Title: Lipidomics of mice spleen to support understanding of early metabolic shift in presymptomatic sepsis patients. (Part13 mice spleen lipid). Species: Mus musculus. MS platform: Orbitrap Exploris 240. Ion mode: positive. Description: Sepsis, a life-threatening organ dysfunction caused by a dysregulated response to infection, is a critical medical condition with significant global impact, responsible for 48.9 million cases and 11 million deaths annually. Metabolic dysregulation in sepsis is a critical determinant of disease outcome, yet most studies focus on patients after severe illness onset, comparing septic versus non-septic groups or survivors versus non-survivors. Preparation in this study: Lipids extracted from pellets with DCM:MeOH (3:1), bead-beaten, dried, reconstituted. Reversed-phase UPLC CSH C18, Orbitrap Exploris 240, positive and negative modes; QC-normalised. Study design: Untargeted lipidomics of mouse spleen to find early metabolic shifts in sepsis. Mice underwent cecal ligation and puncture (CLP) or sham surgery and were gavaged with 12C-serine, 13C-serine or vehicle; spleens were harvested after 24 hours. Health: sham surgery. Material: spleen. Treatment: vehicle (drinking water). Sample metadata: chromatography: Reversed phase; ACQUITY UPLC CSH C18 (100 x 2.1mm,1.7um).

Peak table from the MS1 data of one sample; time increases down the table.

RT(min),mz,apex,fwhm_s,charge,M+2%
13.27,763.007,5.3e5,6,-,-
13.27,965.710,4.7e5,7,-,-
13.27,863.634,4.4e5,6,-,-
13.27,438.379,4.3e5,13,-,-
13.27,834.366,4.0e5,6,-,-
13.27,888.653,3.7e5,7,-,-
13.28,790.583,9.8e5,8,-,-
13.28,1296.343,9.0e5,3,1,-
13.28,785.582,8.4e5,9,3,-
13.28,797.712,6.6e5,5,-,-
13.28,807.093,6.3e5,5,-,-
13.28,850.624,6.0e5,5,-,-
13.28,823.231,6.0e5,7,-,-
13.28,787.245,5.8e5,5,-,-
13.28,812.099,5.6e5,5,-,-
13.28,756.559,5.5e5,7,3,-
13.28,767.898,5.2e5,6,-,-
13.28,832.237,5.1e5,3,-,-
13.28,776.015,5.0e5,3,-,-
13.28,769.234,5.0e5,7,-,-
13.28,803.474,4.9e5,5,-,-
13.28,762.895,4.4e5,3,3,-
13.28,828.732,4.4e5,9,-,-
13.28,821.354,3.8e5,4,-,-
13.28,772.789,3.7e5,4,-,-
13.28,1154.852,3.6e5,6,-,-
13.28,927.893,3.1e5,6,-,-
13.29,774.253,2.5e6,4,1,62
13.29,773.654,2.2e6,5,1,-
13.29,822.602,1.1e6,6,-,-
13.29,819.477,7.2e5,5,-,-
13.29,797.588,7.1e5,7,-,-
13.29,779.457,5.8e5,6,-,-
13.29,799.596,5.8e5,8,-,-
13.29,825.231,5.8e5,3,-,-
13.29,775.908,5.7e5,7,-,-
13.29,883.648,5.6e5,5,-,-
13.29,817.722,5.5e5,5,-,-
13.29,1117.334,4.6e5,3,-,-
13.29,992.738,4.5e5,10,-,-
